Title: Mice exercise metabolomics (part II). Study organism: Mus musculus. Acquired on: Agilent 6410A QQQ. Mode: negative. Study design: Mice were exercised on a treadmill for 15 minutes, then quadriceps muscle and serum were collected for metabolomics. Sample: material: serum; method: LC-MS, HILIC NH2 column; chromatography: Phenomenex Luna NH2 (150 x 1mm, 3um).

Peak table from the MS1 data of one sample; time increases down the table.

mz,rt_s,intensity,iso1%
225.078,308,1.1e3,-
162.840,309,1.2e3,-
276.049,309,9.3e2,-
233.924,310,9.4e2,-
234.005,310,8.5e2,-
487.297,310,8.0e2,-
388.820,310,7.6e2,-
272.887,310,7.4e2,-
234.922,311,9.1e2,-
195.034,311,7.5e2,-
330.977,313,1.3e3,-
199.804,313,1.0e3,-
211.063,313,9.7e2,-
251.038,313,8.5e2,-
312.906,314,2.1e3,-
288.911,314,1.9e3,-
316.063,314,1.0e3,-
257.925,314,9.3e2,-
250.983,314,8.5e2,-
261.132,315,9.8e2,-
380.976,315,7.6e2,-
181.012,316,2.0e3,-
394.973,316,8.6e2,-
356.997,316,7.7e2,-
339.034,317,1.7e3,-
160.842,317,9.1e2,-
388.134,317,9.1e2,-
394.980,319,1.1e3,-
143.115,320,1.6e3,-
313.185,320,9.9e2,-
275.115,320,7.6e2,-
325.031,321,2.1e3,-
230.996,321,1.5e3,-
261.141,321,9.7e2,-
195.820,322,1.7e3,-
494.980,322,9.9e2,-
347.102,322,8.0e2,-
211.073,323,1.2e3,-
235.190,323,1.1e3,-
121.039,323,8.9e2,-
